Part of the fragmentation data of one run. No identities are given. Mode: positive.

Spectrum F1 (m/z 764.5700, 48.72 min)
mz = 184.0730; rel_int = 100 / mz = 185.0768; rel_int = 25 / mz = 186.0774; rel_int = 20 / mz = 187.0808; rel_int = 4 / mz = 387.2860; rel_int = 3

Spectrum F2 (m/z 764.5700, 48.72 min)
mz = 378.2442; rel_int = 100 / mz = 184.0157; rel_int = 91 / mz = 623.5358; rel_int = 67 / mz = 387.2770; rel_int = 45 / mz = 406.2960; rel_int = 34 / mz = 185.0202; rel_int = 27 / mz = 746.5367; rel_int = 24 / mz = 186.0063; rel_int = 23 / mz = 404.3266; rel_int = 10 / mz = 359.2301; rel_int = 8

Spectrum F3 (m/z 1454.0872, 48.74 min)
mz = 720.6394; rel_int = 100 / mz = 734.6891; rel_int = 68 / mz = 748.6915; rel_int = 23 / mz = 721.6519; rel_int = 20 / mz = 747.6768; rel_int = 14 / mz = 733.7867; rel_int = 11 / mz = 917.8881; rel_int = 10 / mz = 735.6755; rel_int = 10 / mz = 732.7428; rel_int = 9 / mz = 903.7246; rel_int = 9

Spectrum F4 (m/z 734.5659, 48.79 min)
mz = 184.0274; rel_int = 100 / mz = 294.2752; rel_int = 17 / mz = 184.9179; rel_int = 4 / mz = 593.5956; rel_int = 3

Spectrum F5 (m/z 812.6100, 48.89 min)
mz = 184.0231; rel_int = 100 / mz = 627.5635; rel_int = 32 / mz = 752.5720; rel_int = 11 / mz = 184.9490; rel_int = 7 / mz = 753.5782; rel_int = 6 / mz = 628.5460; rel_int = 2

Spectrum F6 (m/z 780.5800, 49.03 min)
mz = 393.2655; rel_int = 100 / mz = 392.2780; rel_int = 68 / mz = 394.2595; rel_int = 52 / mz = 639.5705; rel_int = 44 / mz = 388.2729; rel_int = 44 / mz = 762.5923; rel_int = 34 / mz = 389.2751; rel_int = 30 / mz = 387.2707; rel_int = 23 / mz = 419.2940; rel_int = 9 / mz = 183.9789; rel_int = 7

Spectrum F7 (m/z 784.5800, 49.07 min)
mz = 184.0358; rel_int = 100 / mz = 629.5884; rel_int = 19 / mz = 643.6048; rel_int = 17 / mz = 725.5536; rel_int = 16 / mz = 724.5508; rel_int = 9 / mz = 184.9898; rel_int = 4 / mz = 601.5490; rel_int = 2

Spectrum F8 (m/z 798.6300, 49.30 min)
mz = 184.0138; rel_int = 100 / mz = 184.9974; rel_int = 18 / mz = 657.6136; rel_int = 13 / mz = 755.6080; rel_int = 5 / mz = 186.0110; rel_int = 4 / mz = 739.5344; rel_int = 3

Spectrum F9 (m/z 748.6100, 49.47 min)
mz = 184.0234; rel_int = 100 / mz = 364.2581; rel_int = 36 / mz = 185.0057; rel_int = 23 / mz = 385.2540; rel_int = 14 / mz = 186.0349; rel_int = 9 / mz = 730.5335; rel_int = 7 / mz = 390.2684; rel_int = 2

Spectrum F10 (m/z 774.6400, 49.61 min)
mz = 184.0160; rel_int = 100 / mz = 731.5309; rel_int = 46 / mz = 185.0163; rel_int = 13 / mz = 633.5533; rel_int = 10 / mz = 390.2751; rel_int = 9 / mz = 186.0162; rel_int = 4 / mz = 651.5900; rel_int = 4 / mz = 414.2560; rel_int = 3 / mz = 385.2723; rel_int = 3 / mz = 732.1782; rel_int = 2

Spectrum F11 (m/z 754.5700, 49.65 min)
mz = 613.5840; rel_int = 100 / mz = 393.3108; rel_int = 43 / mz = 392.3137; rel_int = 29 / mz = 394.3015; rel_int = 26 / mz = 736.6096; rel_int = 15 / mz = 362.2895; rel_int = 13 / mz = 363.2749; rel_int = 8 / mz = 361.2789; rel_int = 7 / mz = 418.3195; rel_int = 4 / mz = 390.3065; rel_int = 4

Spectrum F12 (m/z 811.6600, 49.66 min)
mz = 752.5701; rel_int = 100 / mz = 184.0336; rel_int = 81 / mz = 751.5746; rel_int = 73 / mz = 628.5873; rel_int = 18 / mz = 793.7036; rel_int = 13 / mz = 627.5778; rel_int = 11 / mz = 753.5869; rel_int = 4 / mz = 185.0636; rel_int = 4

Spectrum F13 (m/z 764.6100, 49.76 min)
mz = 184.0068; rel_int = 100 / mz = 184.9970; rel_int = 27 / mz = 186.0062; rel_int = 12 / mz = 623.5312; rel_int = 9 / mz = 378.2442; rel_int = 6 / mz = 387.3405; rel_int = 3

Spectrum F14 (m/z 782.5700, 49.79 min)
mz = 723.5413; rel_int = 100 / mz = 184.0390; rel_int = 77 / mz = 641.6158; rel_int = 73 / mz = 627.5760; rel_int = 21 / mz = 599.5472; rel_int = 19 / mz = 640.6288; rel_int = 10 / mz = 722.6923; rel_int = 8 / mz = 639.6166; rel_int = 5 / mz = 394.2820; rel_int = 3 / mz = 393.2969; rel_int = 3

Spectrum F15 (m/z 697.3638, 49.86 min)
mz = 323.3168; rel_int = 100 / mz = 680.2991; rel_int = 80 / mz = 339.9986; rel_int = 25 / mz = 305.3177; rel_int = 18 / mz = 641.5444; rel_int = 7

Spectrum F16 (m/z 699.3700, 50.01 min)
mz = 682.3745; rel_int = 100 / mz = 323.3144; rel_int = 70 / mz = 325.3147; rel_int = 46 / mz = 324.2837; rel_int = 33 / mz = 681.5928; rel_int = 17 / mz = 341.9959; rel_int = 16 / mz = 305.2915; rel_int = 12 / mz = 340.0356; rel_int = 10 / mz = 643.5361; rel_int = 8 / mz = 306.3046; rel_int = 7

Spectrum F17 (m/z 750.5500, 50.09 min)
mz = 364.2544; rel_int = 100 / mz = 390.2947; rel_int = 71 / mz = 387.2921; rel_int = 47 / mz = 392.2665; rel_int = 39 / mz = 732.5782; rel_int = 31 / mz = 707.5566; rel_int = 19 / mz = 361.2753; rel_int = 18 / mz = 609.5687; rel_int = 15 / mz = 359.2620; rel_int = 11 / mz = 184.0316; rel_int = 10

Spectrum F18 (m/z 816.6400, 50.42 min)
mz = 184.0243; rel_int = 100 / mz = 631.6139; rel_int = 35 / mz = 185.0117; rel_int = 24 / mz = 757.5442; rel_int = 13 / mz = 186.0083; rel_int = 7 / mz = 432.3873; rel_int = 6 / mz = 773.5745; rel_int = 4 / mz = 675.5881; rel_int = 4 / mz = 798.5934; rel_int = 3 / mz = 605.5620; rel_int = 2

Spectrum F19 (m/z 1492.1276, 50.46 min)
mz = 746.6080; rel_int = 100 / mz = 760.6521; rel_int = 93 / mz = 732.5952; rel_int = 74 / mz = 772.6669; rel_int = 17 / mz = 605.6023; rel_int = 17 / mz = 720.6423; rel_int = 17 / mz = 972.7864; rel_int = 13 / mz = 788.6312; rel_int = 13 / mz = 786.7040; rel_int = 13 / mz = 774.7028; rel_int = 13

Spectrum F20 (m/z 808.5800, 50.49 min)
mz = 184.0327; rel_int = 100 / mz = 749.5779; rel_int = 41 / mz = 667.6739; rel_int = 11 / mz = 625.5720; rel_int = 8 / mz = 748.5765; rel_int = 5 / mz = 184.9079; rel_int = 4 / mz = 790.6703; rel_int = 3 / mz = 750.5826; rel_int = 3 / mz = 653.5856; rel_int = 3 / mz = 639.6097; rel_int = 3

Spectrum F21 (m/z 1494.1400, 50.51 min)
mz = 760.6292; rel_int = 100 / mz = 734.6301; rel_int = 94 / mz = 788.6835; rel_int = 33 / mz = 732.6946; rel_int = 29 / mz = 762.6612; rel_int = 26 / mz = 748.6382; rel_int = 25 / mz = 706.6206; rel_int = 24 / mz = 761.7350; rel_int = 21 / mz = 747.7634; rel_int = 18 / mz = 774.7539; rel_int = 17

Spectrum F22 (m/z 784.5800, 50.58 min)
mz = 184.0107; rel_int = 100 / mz = 725.5206; rel_int = 41 / mz = 643.6025; rel_int = 27 / mz = 724.5484; rel_int = 27 / mz = 629.5823; rel_int = 8 / mz = 601.5514; rel_int = 6 / mz = 185.0050; rel_int = 5 / mz = 741.5444; rel_int = 4 / mz = 600.5359; rel_int = 4 / mz = 723.5122; rel_int = 3

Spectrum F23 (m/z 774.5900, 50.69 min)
mz = 184.0328; rel_int = 100 / mz = 633.5898; rel_int = 26 / mz = 731.4912; rel_int = 13 / mz = 390.2684; rel_int = 11 / mz = 185.0026; rel_int = 9 / mz = 385.2545; rel_int = 4 / mz = 605.5592; rel_int = 3 / mz = 632.6188; rel_int = 3 / mz = 186.0201; rel_int = 3

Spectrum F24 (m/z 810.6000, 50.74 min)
mz = 184.0415; rel_int = 100 / mz = 751.5757; rel_int = 95 / mz = 627.5889; rel_int = 17 / mz = 655.6415; rel_int = 10 / mz = 750.5784; rel_int = 8 / mz = 625.5669; rel_int = 6 / mz = 669.6837; rel_int = 5 / mz = 752.3157; rel_int = 4 / mz = 185.0298; rel_int = 4

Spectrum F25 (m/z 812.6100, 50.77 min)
mz = 183.9958; rel_int = 100 / mz = 627.5550; rel_int = 50 / mz = 752.5475; rel_int = 32 / mz = 753.5435; rel_int = 15 / mz = 184.9893; rel_int = 8 / mz = 794.6891; rel_int = 6 / mz = 628.5262; rel_int = 6 / mz = 793.6879; rel_int = 3 / mz = 751.5643; rel_int = 3 / mz = 629.5622; rel_int = 2

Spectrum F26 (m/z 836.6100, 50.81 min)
mz = 651.5723; rel_int = 100 / mz = 184.0318; rel_int = 71 / mz = 777.5872; rel_int = 30 / mz = 653.6251; rel_int = 5 / mz = 652.3206; rel_int = 5 / mz = 778.6075; rel_int = 4 / mz = 185.0154; rel_int = 3 / mz = 776.5972; rel_int = 3

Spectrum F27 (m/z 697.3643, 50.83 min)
mz = 323.2969; rel_int = 100 / mz = 680.2679; rel_int = 83 / mz = 340.0067; rel_int = 23 / mz = 305.2743; rel_int = 15 / mz = 678.5981; rel_int = 3

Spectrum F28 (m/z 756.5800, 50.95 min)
mz = 393.2891; rel_int = 100 / mz = 392.2838; rel_int = 64 / mz = 394.2886; rel_int = 56 / mz = 364.2796; rel_int = 40 / mz = 615.5928; rel_int = 33 / mz = 738.6107; rel_int = 31 / mz = 365.2727; rel_int = 30 / mz = 697.5214; rel_int = 20 / mz = 363.2838; rel_int = 19 / mz = 184.0264; rel_int = 12

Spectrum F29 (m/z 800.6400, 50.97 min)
mz = 184.0233; rel_int = 100 / mz = 757.5839; rel_int = 30 / mz = 185.0090; rel_int = 18 / mz = 659.6190; rel_int = 9 / mz = 782.8049; rel_int = 4 / mz = 186.0398; rel_int = 4 / mz = 677.5815; rel_int = 3

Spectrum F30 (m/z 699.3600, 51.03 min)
mz = 682.3891; rel_int = 100 / mz = 323.3104; rel_int = 82 / mz = 325.3206; rel_int = 34 / mz = 324.2935; rel_int = 31 / mz = 681.6455; rel_int = 28 / mz = 280.2746; rel_int = 14 / mz = 643.5828; rel_int = 13 / mz = 342.0241; rel_int = 12 / mz = 305.2625; rel_int = 11 / mz = 339.9824; rel_int = 11

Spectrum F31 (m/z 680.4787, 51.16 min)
mz = 624.4436; rel_int = 100 / mz = 662.5289; rel_int = 53 / mz = 663.5057; rel_int = 25 / mz = 568.3834; rel_int = 10 / mz = 623.5645; rel_int = 10 / mz = 311.2649; rel_int = 9 / mz = 183.9728; rel_int = 7 / mz = 185.0407; rel_int = 6 / mz = 309.2767; rel_int = 5 / mz = 369.3714; rel_int = 5

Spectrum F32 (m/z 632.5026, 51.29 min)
mz = 503.1778; rel_int = 100 / mz = 615.4912; rel_int = 46 / mz = 559.3890; rel_int = 33 / mz = 447.1886; rel_int = 31 / mz = 577.3762; rel_int = 30 / mz = 614.8277; rel_int = 27 / mz = 558.7301; rel_int = 12 / mz = 265.2164; rel_int = 12 / mz = 293.2825; rel_int = 12 / mz = 341.2629; rel_int = 11

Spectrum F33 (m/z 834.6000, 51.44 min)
mz = 184.0177; rel_int = 100 / mz = 775.5425; rel_int = 25 / mz = 649.5370; rel_int = 19 / mz = 747.5328; rel_int = 13 / mz = 774.5953; rel_int = 11 / mz = 776.5893; rel_int = 6 / mz = 651.6632; rel_int = 5 / mz = 563.5272; rel_int = 4 / mz = 693.6072; rel_int = 4 / mz = 816.7280; rel_int = 4

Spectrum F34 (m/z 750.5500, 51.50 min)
mz = 364.2460; rel_int = 100 / mz = 390.2777; rel_int = 73 / mz = 387.2797; rel_int = 48 / mz = 392.2915; rel_int = 37 / mz = 732.5689; rel_int = 33 / mz = 361.2784; rel_int = 18 / mz = 609.5604; rel_int = 18 / mz = 359.2569; rel_int = 10 / mz = 184.0397; rel_int = 8 / mz = 365.2643; rel_int = 5

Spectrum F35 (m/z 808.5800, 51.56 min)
mz = 183.9920; rel_int = 100 / mz = 749.5363; rel_int = 58 / mz = 667.5880; rel_int = 13 / mz = 625.5356; rel_int = 11 / mz = 628.5984; rel_int = 5 / mz = 639.5906; rel_int = 4 / mz = 391.2146; rel_int = 4 / mz = 790.6202; rel_int = 4 / mz = 750.5721; rel_int = 3 / mz = 653.6543; rel_int = 3

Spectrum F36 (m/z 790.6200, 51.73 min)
mz = 605.5759; rel_int = 100 / mz = 184.0243; rel_int = 42 / mz = 185.0102; rel_int = 12 / mz = 649.5540; rel_int = 10 / mz = 186.0500; rel_int = 4 / mz = 747.5438; rel_int = 3 / mz = 731.5448; rel_int = 2

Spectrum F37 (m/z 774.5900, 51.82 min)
mz = 184.0033; rel_int = 100 / mz = 633.5945; rel_int = 18 / mz = 731.5305; rel_int = 17 / mz = 390.2542; rel_int = 15 / mz = 184.9866; rel_int = 10 / mz = 385.2373; rel_int = 5 / mz = 185.9889; rel_int = 3 / mz = 756.6469; rel_int = 3

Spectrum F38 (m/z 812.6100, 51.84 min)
mz = 627.5748; rel_int = 100 / mz = 184.0309; rel_int = 96 / mz = 752.5834; rel_int = 24 / mz = 753.5790; rel_int = 14 / mz = 185.0456; rel_int = 8 / mz = 628.5425; rel_int = 6 / mz = 725.5550; rel_int = 4 / mz = 605.5737; rel_int = 4 / mz = 207.9468; rel_int = 4 / mz = 794.7251; rel_int = 3

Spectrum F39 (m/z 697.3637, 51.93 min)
mz = 323.2967; rel_int = 100 / mz = 680.3675; rel_int = 68 / mz = 641.4933; rel_int = 46 / mz = 679.6912; rel_int = 20 / mz = 339.9810; rel_int = 20 / mz = 305.2738; rel_int = 16 / mz = 585.4102; rel_int = 5 / mz = 573.5914; rel_int = 4 / mz = 599.5762; rel_int = 3 / mz = 311.3062; rel_int = 2

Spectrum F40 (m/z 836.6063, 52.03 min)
mz = 651.5588; rel_int = 100 / mz = 184.0066; rel_int = 36 / mz = 777.5931; rel_int = 18 / mz = 776.5953; rel_int = 8 / mz = 653.6008; rel_int = 3 / mz = 778.5499; rel_int = 2 / mz = 652.8187; rel_int = 2

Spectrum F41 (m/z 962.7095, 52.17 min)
mz = 945.1054; rel_int = 100 / mz = 946.0091; rel_int = 62 / mz = 826.7528; rel_int = 33 / mz = 689.6766; rel_int = 29 / mz = 665.5059; rel_int = 20 / mz = 661.8101; rel_int = 20 / mz = 577.6555; rel_int = 19 / mz = 691.7338; rel_int = 18 / mz = 886.7642; rel_int = 16 / mz = 835.7109; rel_int = 15

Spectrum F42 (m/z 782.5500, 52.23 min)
mz = 393.3140; rel_int = 100 / mz = 723.5637; rel_int = 78 / mz = 392.3323; rel_int = 63 / mz = 394.3166; rel_int = 56 / mz = 184.0494; rel_int = 39 / mz = 390.3273; rel_int = 38 / mz = 764.6733; rel_int = 28 / mz = 391.3421; rel_int = 27 / mz = 641.6591; rel_int = 25 / mz = 389.3294; rel_int = 19

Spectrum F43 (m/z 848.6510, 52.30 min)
mz = 183.9956; rel_int = 100 / mz = 707.6094; rel_int = 79 / mz = 663.7363; rel_int = 10 / mz = 788.5998; rel_int = 9 / mz = 789.5821; rel_int = 7 / mz = 747.5381; rel_int = 4 / mz = 831.6586; rel_int = 3 / mz = 538.4646; rel_int = 3 / mz = 526.4001; rel_int = 3 / mz = 830.5962; rel_int = 2

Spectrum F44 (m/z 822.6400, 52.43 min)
mz = 184.0046; rel_int = 100 / mz = 681.6041; rel_int = 69 / mz = 763.5793; rel_int = 22 / mz = 637.5273; rel_int = 5 / mz = 762.5660; rel_int = 4 / mz = 185.0081; rel_int = 3 / mz = 554.3629; rel_int = 2 / mz = 639.6140; rel_int = 2 / mz = 804.3412; rel_int = 2

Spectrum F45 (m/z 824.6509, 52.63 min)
mz = 184.0123; rel_int = 100 / mz = 683.5787; rel_int = 28 / mz = 765.5952; rel_int = 11 / mz = 184.9037; rel_int = 5 / mz = 764.6611; rel_int = 4 / mz = 639.5818; rel_int = 3 / mz = 625.6251; rel_int = 3 / mz = 641.6541; rel_int = 2 / mz = 551.5148; rel_int = 2

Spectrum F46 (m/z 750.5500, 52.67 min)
mz = 364.2316; rel_int = 100 / mz = 390.2623; rel_int = 74 / mz = 387.2623; rel_int = 48 / mz = 392.2527; rel_int = 37 / mz = 732.5251; rel_int = 32 / mz = 184.0052; rel_int = 26 / mz = 361.2329; rel_int = 18 / mz = 609.5330; rel_int = 15 / mz = 359.2427; rel_int = 10 / mz = 184.9989; rel_int = 7

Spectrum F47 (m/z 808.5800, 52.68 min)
mz = 628.6462; rel_int = 100 / mz = 184.0337; rel_int = 66 / mz = 749.5467; rel_int = 44 / mz = 646.6558; rel_int = 41 / mz = 667.6407; rel_int = 19 / mz = 393.2675; rel_int = 11 / mz = 630.6568; rel_int = 9 / mz = 392.2951; rel_int = 8 / mz = 625.5596; rel_int = 8 / mz = 616.6439; rel_int = 6

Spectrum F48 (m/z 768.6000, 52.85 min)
mz = 627.5520; rel_int = 100 / mz = 184.0299; rel_int = 22 / mz = 709.5396; rel_int = 12 / mz = 628.2145; rel_int = 5 / mz = 392.2791; rel_int = 4 / mz = 725.5546; rel_int = 3

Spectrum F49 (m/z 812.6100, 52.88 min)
mz = 627.5762; rel_int = 100 / mz = 184.0256; rel_int = 79 / mz = 753.5564; rel_int = 21 / mz = 752.5740; rel_int = 19 / mz = 671.6607; rel_int = 9 / mz = 185.0089; rel_int = 6 / mz = 725.5240; rel_int = 5 / mz = 628.6057; rel_int = 5 / mz = 605.6669; rel_int = 4 / mz = 631.6433; rel_int = 4

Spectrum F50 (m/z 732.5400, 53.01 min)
mz = 393.2943; rel_int = 100 / mz = 184.0348; rel_int = 85 / mz = 394.2835; rel_int = 66 / mz = 392.2955; rel_int = 60 / mz = 714.5905; rel_int = 33 / mz = 340.2866; rel_int = 25 / mz = 591.5861; rel_int = 23 / mz = 341.2885; rel_int = 16 / mz = 339.2659; rel_int = 14 / mz = 365.2551; rel_int = 14

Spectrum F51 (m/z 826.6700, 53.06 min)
mz = 627.5407; rel_int = 100 / mz = 183.9953; rel_int = 60 / mz = 808.7067; rel_int = 21 / mz = 685.6326; rel_int = 15 / mz = 783.5505; rel_int = 13 / mz = 767.5484; rel_int = 9 / mz = 184.9746; rel_int = 7 / mz = 646.6144; rel_int = 5 / mz = 641.6733; rel_int = 4 / mz = 628.2568; rel_int = 4

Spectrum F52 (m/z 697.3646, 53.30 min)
mz = 641.4992; rel_int = 100 / mz = 323.2818; rel_int = 29 / mz = 680.3549; rel_int = 23 / mz = 679.4869; rel_int = 11 / mz = 585.4394; rel_int = 9 / mz = 339.9998; rel_int = 8 / mz = 305.3775; rel_int = 5 / mz = 573.5599; rel_int = 2 / mz = 642.4857; rel_int = 2 / mz = 311.2887; rel_int = 2

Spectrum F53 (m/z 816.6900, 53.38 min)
mz = 184.0147; rel_int = 100 / mz = 184.9972; rel_int = 23 / mz = 798.7331; rel_int = 16 / mz = 631.6045; rel_int = 12 / mz = 186.0089; rel_int = 11 / mz = 797.7403; rel_int = 9 / mz = 757.5548; rel_int = 7

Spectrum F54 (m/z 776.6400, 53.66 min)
mz = 184.0003; rel_int = 100 / mz = 392.2751; rel_int = 44 / mz = 184.9952; rel_int = 26 / mz = 652.6141; rel_int = 20 / mz = 385.2368; rel_int = 15 / mz = 186.0103; rel_int = 9 / mz = 758.5791; rel_int = 8 / mz = 390.2585; rel_int = 6 / mz = 591.5599; rel_int = 5 / mz = 387.2326; rel_int = 2

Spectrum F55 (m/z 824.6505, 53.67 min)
mz = 184.0263; rel_int = 100 / mz = 683.6399; rel_int = 11 / mz = 824.6576; rel_int = 10 / mz = 764.6006; rel_int = 4 / mz = 765.5781; rel_int = 4 / mz = 538.4490; rel_int = 2 / mz = 184.9914; rel_int = 2

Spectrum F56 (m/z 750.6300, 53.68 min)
mz = 183.9889; rel_int = 100 / mz = 364.2089; rel_int = 48 / mz = 390.2296; rel_int = 33 / mz = 184.9868; rel_int = 29 / mz = 387.2505; rel_int = 23 / mz = 732.5314; rel_int = 18 / mz = 392.2654; rel_int = 18 / mz = 185.9954; rel_int = 12 / mz = 361.2339; rel_int = 9 / mz = 609.5502; rel_int = 6

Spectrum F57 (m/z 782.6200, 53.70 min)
mz = 602.6331; rel_int = 100 / mz = 620.6321; rel_int = 43 / mz = 723.5612; rel_int = 26 / mz = 421.3572; rel_int = 23 / mz = 641.6509; rel_int = 19 / mz = 420.3557; rel_int = 15 / mz = 184.0651; rel_int = 14 / mz = 422.3506; rel_int = 13 / mz = 604.6386; rel_int = 11 / mz = 764.6541; rel_int = 10

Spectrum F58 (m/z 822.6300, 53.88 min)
mz = 184.0120; rel_int = 100 / mz = 681.6033; rel_int = 65 / mz = 763.5975; rel_int = 46 / mz = 184.9958; rel_int = 5 / mz = 549.5779; rel_int = 5 / mz = 637.6518; rel_int = 5 / mz = 764.5880; rel_int = 5 / mz = 551.4885; rel_int = 4 / mz = 762.5936; rel_int = 3 / mz = 804.7055; rel_int = 3

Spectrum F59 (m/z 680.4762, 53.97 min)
mz = 624.4044; rel_int = 100 / mz = 662.6097; rel_int = 38 / mz = 568.3858; rel_int = 18 / mz = 663.5988; rel_int = 13 / mz = 623.3846; rel_int = 11 / mz = 567.4141; rel_int = 8 / mz = 184.1169; rel_int = 5 / mz = 311.3604; rel_int = 4 / mz = 661.9363; rel_int = 4 / mz = 309.3349; rel_int = 3

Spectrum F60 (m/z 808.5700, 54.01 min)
mz = 628.6480; rel_int = 100 / mz = 184.0427; rel_int = 45 / mz = 646.6524; rel_int = 42 / mz = 667.6569; rel_int = 39 / mz = 749.5667; rel_int = 34 / mz = 421.3491; rel_int = 27 / mz = 420.3505; rel_int = 21 / mz = 422.3377; rel_int = 12 / mz = 630.6542; rel_int = 12 / mz = 790.6629; rel_int = 10

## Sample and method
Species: Homo sapiens
Instrument: LTQ Orbitrap Velos
Preparation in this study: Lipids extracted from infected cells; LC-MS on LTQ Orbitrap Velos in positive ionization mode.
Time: 12 h post-infection
Method: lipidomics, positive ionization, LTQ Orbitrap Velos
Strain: 2B4
Treatment: icSARS-CoV infection
Material: cells
Dose: MOI 5
Title: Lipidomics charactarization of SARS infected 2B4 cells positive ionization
